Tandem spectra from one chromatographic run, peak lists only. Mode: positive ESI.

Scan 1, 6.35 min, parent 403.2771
1) (163.080,3)
2) (175.114,9)
3) (187.070,7)
4) (221.126,9)
5) (265.953,10)
6) (277.148,7)
7) (304.120,5)
8) (305.034,15)
9) (323.194,9)
10) (324.191,9)
11) (358.197,8)
12) (362.193,7)
13) (383.274,9)
14) (387.312,2)
15) (400.348,2)
16) (401.261,8)
17) (403.281,100)

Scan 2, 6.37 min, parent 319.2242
1) (151.096,10)
2) (199.143,11)
3) (207.144,9)
4) (235.240,13)
5) (252.130,7)
6) (257.145,13)
7) (270.959,11)
8) (279.191,6)
9) (283.260,11)
10) (317.226,23)
11) (319.223,100)

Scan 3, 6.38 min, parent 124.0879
1) (123.085,10)
2) (123.966,18)
3) (124.090,100)

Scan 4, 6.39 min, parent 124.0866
1) (123.961,18)
2) (124.040,13)
3) (124.088,100)
4) (124.418,3)

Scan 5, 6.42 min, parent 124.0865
1) (123.967,36)
2) (124.042,10)
3) (124.089,100)

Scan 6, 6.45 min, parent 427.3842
1) (82.068,5)
2) (96.088,8)
3) (153.125,7)
4) (161.102,4)
5) (203.172,4)
6) (213.173,2)
7) (263.237,5)
8) (275.164,4)
9) (310.279,4)
10) (324.325,100)
11) (325.138,4)
12) (325.333,6)
13) (326.330,5)
14) (338.248,1)
15) (357.257,5)
16) (368.255,4)
17) (385.168,3)
18) (411.300,5)
19) (425.050,7)
20) (425.197,5)
21) (425.316,6)
22) (425.369,4)
23) (427.387,48)

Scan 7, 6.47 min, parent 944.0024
1) (179.143,10)
2) (191.955,12)
3) (205.914,13)
4) (234.129,15)
5) (299.166,15)
6) (348.159,15)
7) (351.223,11)
8) (384.211,9)
9) (419.201,17)
10) (425.321,13)
11) (426.255,12)
12) (481.295,16)
13) (501.247,12)
14) (529.246,16)
15) (541.359,12)
16) (542.323,16)
17) (561.344,12)
18) (585.380,9)
19) (627.382,10)
20) (643.275,14)
21) (660.358,9)
22) (671.382,12)
23) (689.330,12)
24) (735.377,12)
25) (778.506,15)
26) (833.587,10)
27) (844.481,17)
28) (855.527,10)
29) (876.545,11)
30) (895.363,17)
31) (915.484,14)
32) (927.500,13)
33) (941.442,11)
34) (941.520,17)
35) (941.564,18)
36) (943.996,100)

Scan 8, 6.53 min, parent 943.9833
1) (159.116,83)
2) (179.105,95)
3) (233.082,70)
4) (256.146,72)
5) (267.187,74)
6) (271.160,62)
7) (307.145,55)
8) (307.190,58)
9) (325.173,63)
10) (349.154,67)
11) (351.116,62)
12) (363.228,100)
13) (381.189,60)
14) (385.235,68)
15) (404.224,72)
16) (455.356,90)
17) (477.350,59)
18) (489.152,59)
19) (531.333,56)
20) (550.379,56)
21) (574.353,85)
22) (582.264,73)
23) (591.353,82)
24) (601.438,85)
25) (640.454,83)
26) (648.400,54)
27) (656.415,67)
28) (667.339,74)
29) (687.342,68)
30) (734.432,59)
31) (814.500,77)
32) (864.573,58)
33) (904.549,58)
34) (940.552,62)
35) (941.488,58)
36) (941.522,64)

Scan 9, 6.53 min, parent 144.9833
1) (103.960,11)
2) (121.969,100)
3) (131.963,11)
4) (132.117,3)
5) (144.985,61)

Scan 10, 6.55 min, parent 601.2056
1) (85.064,6)
2) (93.070,7)
3) (95.047,8)
4) (137.128,6)
5) (145.091,10)
6) (182.095,9)
7) (185.163,8)
8) (191.104,6)
9) (231.164,7)
10) (233.090,6)
11) (248.077,3)
12) (255.209,5)
13) (257.182,6)
14) (260.107,6)
15) (309.244,4)
16) (314.157,6)
17) (330.167,4)
18) (345.154,8)
19) (356.225,9)
20) (381.101,9)
21) (409.124,6)
22) (414.246,4)
23) (417.319,3)
24) (451.197,5)
25) (479.153,5)
26) (479.196,5)
27) (485.295,4)
28) (497.281,5)
29) (540.354,7)
30) (545.234,5)
31) (546.268,4)
32) (583.384,5)
33) (598.482,6)
34) (599.377,5)
35) (599.428,10)
36) (601.205,100)

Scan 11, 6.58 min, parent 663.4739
1) (95.047,6)
2) (123.043,3)
3) (176.074,3)
4) (181.116,4)
5) (190.115,3)
6) (197.117,5)
7) (203.113,5)
8) (206.202,4)
9) (213.172,4)
10) (233.156,4)
11) (235.136,4)
12) (239.150,6)
13) (254.128,3)
14) (261.048,5)
15) (267.151,5)
16) (270.239,3)
17) (289.020,3)
18) (308.821,4)
19) (312.248,5)
20) (321.232,4)
21) (345.254,3)
22) (349.200,7)
23) (367.212,4)
24) (369.228,7)
25) (390.182,4)
26) (454.325,3)
27) (471.343,3)
28) (485.330,4)
29) (493.316,4)
30) (521.347,5)
31) (581.262,3)
32) (609.415,4)
33) (631.475,3)
34) (643.383,4)
35) (661.410,15)
36) (663.471,100)

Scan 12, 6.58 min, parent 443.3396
1) (85.060,46)
2) (127.075,100)
3) (143.066,91)
4) (204.070,54)
5) (252.135,46)
6) (253.122,31)
7) (261.223,48)
8) (265.252,87)
9) (275.282,62)
10) (325.108,39)
11) (333.108,53)
12) (367.160,36)
13) (399.247,61)
14) (406.325,60)
15) (407.312,28)
16) (425.327,56)
17) (426.353,49)
18) (427.360,41)
19) (441.288,68)
20) (441.320,18)

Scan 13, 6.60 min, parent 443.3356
1) (99.044,4)
2) (133.093,8)
3) (134.056,3)
4) (173.096,5)
5) (175.121,2)
6) (186.139,5)
7) (207.137,2)
8) (253.260,7)
9) (255.122,6)
10) (261.110,6)
11) (263.241,4)
12) (275.207,4)
13) (283.197,5)
14) (307.251,6)
15) (340.275,5)
16) (352.135,7)
17) (407.336,4)
18) (419.211,2)
19) (425.320,7)
20) (426.367,4)
21) (431.265,4)
22) (441.299,4)
23) (441.340,12)
24) (443.331,100)

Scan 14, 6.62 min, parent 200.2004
1) (199.122,9)
2) (200.131,10)
3) (200.202,100)

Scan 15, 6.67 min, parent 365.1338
1) (159.119,62)
2) (244.287,21)
3) (303.168,100)
4) (342.983,62)
5) (363.234,28)

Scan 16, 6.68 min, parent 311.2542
1) (80.949,14)
2) (107.084,20)
3) (141.127,19)
4) (155.105,30)
5) (211.166,29)
6) (271.273,18)
7) (272.177,20)
8) (277.251,15)
9) (291.188,5)
10) (293.144,24)
11) (293.215,42)
12) (311.256,100)

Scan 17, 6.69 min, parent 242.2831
1) (103.084,7)
2) (153.126,7)
3) (242.287,100)

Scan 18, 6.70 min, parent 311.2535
1) (95.086,24)
2) (141.130,23)
3) (185.149,32)
4) (271.264,50)
5) (291.201,16)
6) (293.254,13)
7) (294.256,14)
8) (309.161,18)
9) (309.188,42)
10) (311.256,100)

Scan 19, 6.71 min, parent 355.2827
1) (82.023,5)
2) (95.090,4)
3) (164.081,2)
4) (201.041,2)
5) (207.140,4)
6) (211.174,3)
7) (269.129,4)
8) (295.282,1)
9) (311.265,4)
10) (313.292,6)
11) (315.159,2)
12) (331.293,5)
13) (337.267,2)
14) (353.263,5)
15) (353.302,3)
16) (355.278,100)

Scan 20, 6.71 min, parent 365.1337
1) (85.101,16)
2) (177.102,11)
3) (209.080,12)
4) (257.249,9)
5) (271.253,13)
6) (307.146,9)
7) (323.241,8)
8) (325.206,9)
9) (350.173,9)
10) (363.162,5)
11) (363.255,22)
12) (365.131,100)

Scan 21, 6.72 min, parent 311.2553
1) (97.106,5)
2) (117.095,12)
3) (125.131,18)
4) (185.122,12)
5) (203.181,12)
6) (211.171,10)
7) (230.152,14)
8) (276.163,15)
9) (279.238,7)
10) (311.253,100)

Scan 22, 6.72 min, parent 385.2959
1) (125.100,45)
2) (265.037,18)
3) (324.345,52)
4) (325.332,41)
5) (326.027,43)
6) (383.104,33)
7) (383.246,49)
8) (383.268,32)
9) (383.310,100)

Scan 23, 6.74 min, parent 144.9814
1) (121.969,100)
2) (128.072,15)

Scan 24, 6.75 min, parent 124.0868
1) (79.219,4)
2) (124.085,100)

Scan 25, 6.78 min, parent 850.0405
1) (184.077,18)
2) (205.158,8)
3) (207.115,9)
4) (213.165,9)
5) (236.948,8)
6) (247.005,10)
7) (253.184,10)
8) (257.934,12)
9) (259.030,12)
10) (267.994,8)
11) (275.199,8)
12) (295.056,15)
13) (297.929,9)
14) (299.925,11)
15) (313.145,9)
16) (319.934,10)
17) (321.235,12)
18) (419.995,8)
19) (432.966,9)
20) (451.949,9)
21) (505.317,9)
22) (539.286,13)
23) (552.999,11)
24) (589.494,8)
25) (663.419,9)
26) (675.988,25)
27) (750.450,10)
28) (779.307,8)
29) (808.006,100)
30) (808.987,22)
31) (809.058,9)
32) (810.489,8)
33) (831.484,8)
34) (846.528,11)
35) (847.511,18)
36) (848.500,16)

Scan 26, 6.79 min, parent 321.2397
1) (107.070,11)
2) (112.123,21)
3) (119.082,23)
4) (169.125,11)
5) (201.147,15)
6) (235.128,14)
7) (251.230,11)
8) (262.112,13)
9) (265.156,11)
10) (303.162,15)
11) (303.219,25)
12) (321.238,100)

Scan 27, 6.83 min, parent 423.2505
1) (113.096,13)
2) (152.996,11)
3) (162.973,9)
4) (180.989,100)
5) (181.088,9)
6) (181.991,16)
7) (199.004,6)
8) (201.010,5)
9) (209.131,8)
10) (225.069,7)
11) (237.052,46)
12) (238.052,10)
13) (246.191,8)
14) (255.056,14)
15) (257.058,7)
16) (261.180,17)
17) (293.110,10)
18) (306.196,3)
19) (311.122,17)
20) (321.240,9)
21) (322.301,8)
22) (349.182,28)
23) (350.176,6)
24) (365.150,9)
25) (367.192,38)
26) (368.197,23)
27) (370.196,3)
28) (395.271,9)
29) (421.263,11)

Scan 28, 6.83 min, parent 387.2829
1) (145.082,16)
2) (175.107,17)
3) (271.229,12)
4) (325.142,11)
5) (328.978,8)
6) (341.198,11)
7) (349.135,10)
8) (369.286,11)
9) (378.243,16)
10) (378.335,4)
11) (385.255,10)
12) (387.283,100)

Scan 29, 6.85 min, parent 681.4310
1) (111.077,4)
2) (133.098,3)
3) (184.073,6)
4) (201.108,4)
5) (201.129,3)
6) (217.095,3)
7) (225.114,4)
8) (249.127,3)
9) (253.140,4)
10) (255.153,3)
11) (256.131,3)
12) (278.185,3)
13) (288.192,4)
14) (293.169,3)
15) (303.199,3)
16) (326.272,3)
17) (355.184,3)
18) (373.207,3)
19) (396.311,3)
20) (450.301,3)
21) (471.254,3)
22) (471.374,4)
23) (491.296,6)
24) (493.321,4)
25) (494.321,8)
26) (503.353,5)
27) (521.346,3)
28) (543.232,3)
29) (613.474,3)
30) (639.400,3)
31) (661.455,4)
32) (665.458,3)
33) (679.383,7)
34) (679.437,15)
35) (679.495,6)
36) (681.432,100)

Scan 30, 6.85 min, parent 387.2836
1) (97.098,13)
2) (167.053,11)
3) (284.182,8)
4) (341.199,5)
5) (353.192,8)
6) (367.287,4)
7) (368.295,4)
8) (371.282,7)
9) (385.305,14)
10) (387.286,100)

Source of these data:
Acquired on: maXis
Study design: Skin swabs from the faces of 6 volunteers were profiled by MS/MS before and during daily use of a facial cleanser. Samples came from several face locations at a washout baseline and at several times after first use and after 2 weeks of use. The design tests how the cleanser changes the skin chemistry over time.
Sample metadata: run type: blank
Title: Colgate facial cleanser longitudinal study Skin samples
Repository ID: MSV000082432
